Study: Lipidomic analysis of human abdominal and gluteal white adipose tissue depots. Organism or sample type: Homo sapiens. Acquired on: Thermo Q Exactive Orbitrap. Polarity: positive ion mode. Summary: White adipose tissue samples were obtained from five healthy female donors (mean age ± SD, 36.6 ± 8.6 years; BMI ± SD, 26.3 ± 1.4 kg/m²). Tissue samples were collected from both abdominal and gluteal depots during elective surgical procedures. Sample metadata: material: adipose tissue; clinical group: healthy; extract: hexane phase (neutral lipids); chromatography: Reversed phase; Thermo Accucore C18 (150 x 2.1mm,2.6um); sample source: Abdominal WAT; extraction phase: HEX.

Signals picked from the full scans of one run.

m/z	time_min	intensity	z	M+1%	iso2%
877.9739	22.82	9.8e5	-	-	-
950.8710	22.87	5.7e5	-	-	-
579.4618	22.87	3.0e5	-	-	-
526.4324	22.91	5.2e5	-	-	-
835.7569	22.91	5.1e5	-	-	-
284.3316	22.91	4.1e5	-	-	-
878.5277	22.96	9.4e5	-	-	-
540.4479	22.96	4.1e5	-	-	-
978.7753	23.00	7.4e5	-	-	-
608.5711	23.00	5.8e5	-	-	-
951.8732	23.00	4.1e5	-	-	-
636.5572	23.00	3.5e5	-	-	-
575.5047	23.04	6.0e5	-	-	-
865.7677	23.04	5.8e5	-	-	-
508.3856	23.04	4.4e5	-	-	-
263.2375	23.04	3.4e5	-	-	-
845.8002	23.09	1.0e6	1	55	27
523.4732	23.09	3.9e5	-	-	-
558.5109	23.09	2.0e5	-	-	-
926.7490	23.13	1.5e6	1	38	-
395.3643	23.13	1.1e6	-	-	-
853.6970	23.13	9.7e5	-	-	-
853.9161	23.13	8.6e5	-	-	-
939.7730	23.13	5.3e5	-	-	-
924.8545	23.13	4.7e5	-	-	-
996.8954	23.13	4.6e5	-	-	-
853.6250	23.13	3.4e5	-	-	-
600.4686	23.13	1.8e5	-	-	-
1008.8944	23.17	1.1e6	-	-	-
895.7734	23.17	8.7e5	-	-	-
915.7177	23.17	5.5e5	-	-	-
942.7364	23.17	5.1e5	1	50	-
464.3592	23.17	3.9e5	-	-	-
601.5218	23.17	3.6e5	-	-	-
620.5702	23.17	3.1e5	-	-	-
888.7992	23.17	2.7e5	-	-	-
514.4114	23.17	2.3e5	-	-	-
361.2225	23.22	1.7e6	-	-	-
947.8769	23.22	1.4e6	-	-	-
874.8247	23.22	1.3e6	1	57	-
896.7769	23.22	8.0e5	-	-	-
1153.0125	23.22	5.4e5	1	93	-
795.7274	23.22	5.3e5	-	-	-
813.7335	23.22	5.1e5	-	-	-
844.7402	23.22	3.5e5	-	-	-
900.8392	23.22	2.8e5	-	-	-
927.8205	23.22	2.7e5	-	-	-
489.3992	23.22	2.3e5	-	-	-
280.2356	23.22	2.0e5	-	-	-
293.1964	23.22	1.4e5	-	-	-
591.5719	23.26	1.1e6	1	36	-
980.8645	23.26	1.0e6	1	61	-
549.4887	23.26	5.1e5	1	56	-
646.3812	23.26	4.1e5	-	-	-
1126.9949	23.26	3.9e5	1	92	-
644.4954	23.26	1.8e5	-	-	-
617.5525	23.26	1.6e5	-	-	-
979.8100	23.30	1.2e6	1	67	-
881.7586	23.30	9.7e5	-	-	-
1031.8228	23.30	9.0e5	1	63	-
821.7436	23.30	8.0e5	-	-	-
565.5205	23.30	6.7e5	-	-	-
949.8196	23.30	6.2e5	1	94	-
378.2492	23.30	5.5e5	-	-	-
596.4383	23.30	5.0e5	-	-	-
823.7958	23.30	4.1e5	-	-	-
619.5670	23.30	4.1e5	-	-	-
1100.9766	23.30	4.0e5	-	-	-
887.7475	23.30	3.7e5	-	-	-
961.8196	23.30	3.3e5	1	65	-
908.7786	23.30	3.1e5	-	-	-
380.3378	23.30	3.1e5	-	-	-
965.7773	23.35	1.3e6	1	76	24
591.5361	23.35	1.2e6	1	36	-
593.5512	23.35	9.0e5	1	30	-
339.2899	23.35	6.8e5	-	-	-
1033.7644	23.35	4.1e5	-	-	-
955.7480	23.35	3.6e5	-	-	-
998.9093	23.35	3.6e5	-	-	-
910.7522	23.35	3.2e5	-	-	-
498.9023	23.35	3.0e5	-	-	-
354.2855	23.35	3.0e5	-	-	-
982.7685	23.35	2.4e5	-	-	-
764.6413	23.35	2.2e5	-	-	-
530.4061	23.35	2.2e5	-	-	-
586.5415	23.35	2.2e5	-	-	-
314.1474	23.35	1.6e5	-	-	-
913.7638	23.39	1.7e6	1	63	26
869.7584	23.39	1.5e6	1	62	-
424.3641	23.39	3.8e5	-	-	-
566.8895	23.39	2.3e5	-	-	-
294.9393	23.39	2.3e5	-	-	-
460.3640	23.39	1.9e5	-	-	-
372.3202	23.39	1.9e5	-	-	-
257.1905	23.39	1.7e5	-	-	-
637.3081	23.39	1.4e5	-	-	-
565.5556	23.44	8.3e5	1	53	-
796.7394	23.44	6.5e5	-	-	-
482.4065	23.44	5.8e5	-	-	-
659.5980	23.44	3.8e5	-	-	-
548.5056	23.44	2.8e5	-	-	-
856.7474	23.44	2.4e5	-	-	-
283.2274	23.44	1.9e5	-	-	-
277.1287	23.44	1.8e5	-	-	-
285.2430	23.44	1.7e5	-	-	-
337.2746	23.44	1.5e5	-	-	-
847.7595	23.48	8.7e5	-	-	-
818.7247	23.48	4.6e5	1	54	-
447.2793	23.48	3.9e5	-	-	-
420.3329	23.48	3.1e5	-	-	-
403.2335	23.48	3.1e5	-	-	-
768.7090	23.48	2.7e5	-	-	-
658.5120	23.48	2.7e5	-	-	-
611.1845	23.48	2.4e5	-	-	-
453.3262	23.48	2.3e5	-	-	-
766.6919	23.48	2.2e5	-	-	-
772.5435	23.48	2.1e5	-	-	-
933.7149	23.52	7.3e5	-	-	-
933.0483	23.52	5.5e5	-	-	-
1104.0016	23.52	5.0e5	-	-	-
639.5766	23.52	4.1e5	-	-	-
998.7780	23.52	3.0e5	-	-	-
827.7093	23.52	2.2e5	-	-	-
728.5170	23.52	2.2e5	-	-	-
631.5671	23.57	1.3e6	1	41	-
876.8387	23.57	1.1e6	1	74	-
793.7634	23.57	1.1e6	1	50	-
1022.7907	23.57	7.0e5	1	67	-
419.2480	23.57	3.6e5	-	-	-
362.2261	23.57	3.4e5	-	-	-
967.8927	23.57	2.5e5	-	-	-
933.0193	23.61	1.0e6	1	76	-
1129.0133	23.61	9.4e5	1	71	-
995.7841	23.61	9.0e5	-	-	-
1073.7897	23.61	8.5e5	1	73	34
1141.7902	23.61	5.8e5	-	-	-
1004.9173	23.61	5.6e5	1	94	-
618.3498	23.61	3.1e5	-	-	-
834.7567	23.61	2.8e5	-	-	-
750.6252	23.61	1.9e5	-	-	-
739.6273	23.61	1.6e5	-	-	-
552.4117	23.66	5.4e5	-	-	-
1181.0457	23.66	5.2e5	1	105	-
1036.9250	23.66	4.2e5	1	83	-
1159.9827	23.66	2.6e5	-	-	-
710.5963	23.66	1.9e5	-	-	-
313.3665	23.66	1.8e5	-	-	-
893.7958	23.70	1.6e6	1	36	-
824.8074	23.70	1.1e6	1	49	-
1156.0298	23.70	9.3e5	-	-	-
966.8879	23.70	3.5e5	-	-	-
822.7914	23.70	3.1e5	-	-	-
989.9339	23.70	2.8e5	-	-	-
919.8136	23.70	2.7e5	-	-	-
998.9124	23.74	1.7e6	1	67	-
942.8870	23.74	1.5e6	1	50	-
418.2444	23.74	1.5e6	-	-	-
1102.9972	23.74	7.2e5	-	-	-
968.8986	23.74	5.1e5	-	-	-
882.7604	23.74	4.9e5	-	-	-
399.2515	23.74	2.6e5	-	-	-
256.2639	23.79	2.1e5	-	-	-
488.3592	23.79	1.9e5	-	-	-
558.5102	23.79	1.7e5	-	-	-
545.4622	23.79	1.7e5	-	-	-
255.1959	23.79	1.4e5	-	-	-
905.9815	23.83	5.2e5	-	-	-
793.7113	23.83	2.1e5	-	-	-
500.3960	23.83	2.0e5	-	-	-
439.3829	23.83	1.7e5	-	-	-
268.1991	23.83	1.6e5	-	-	-
911.8585	23.88	8.2e5	-	-	-
907.1286	23.88	3.0e5	-	-	-
600.4687	23.88	2.6e5	-	-	-
344.2284	23.88	2.0e5	-	-	-
681.4845	23.88	1.9e5	-	-	-
255.1594	23.88	1.4e5	-	-	-
906.7043	23.92	1.6e6	1	67	-
907.0244	23.92	9.2e5	-	-	-
978.9078	23.92	8.4e5	1	85	24
1037.7518	23.92	2.4e5	-	-	-
907.2349	23.92	2.1e5	-	-	-
1047.7816	23.96	1.0e6	1	89	29
969.7646	23.96	9.9e5	1	64	51
638.5732	23.96	9.1e5	-	-	-
996.7802	23.96	8.1e5	1	61	-
1115.7692	23.96	5.5e5	1	98	-
394.3533	23.96	5.2e5	-	-	-
835.7557	23.96	2.1e5	-	-	-
1155.0286	24.01	1.2e6	-	-	-
867.7801	24.01	1.0e6	1	52	-
941.8714	24.01	5.2e5	-	-	-
368.4256	24.01	3.1e5	-	-	-
308.2800	24.01	1.9e5	-	-	-
824.8086	24.05	1.1e6	1	68	-
592.5757	24.05	8.5e5	-	-	-
873.8259	24.05	6.9e5	1	49	-
474.3073	24.05	4.5e5	-	-	-
1008.8970	24.10	2.9e5	-	-	-
967.8062	24.10	2.3e5	-	-	-
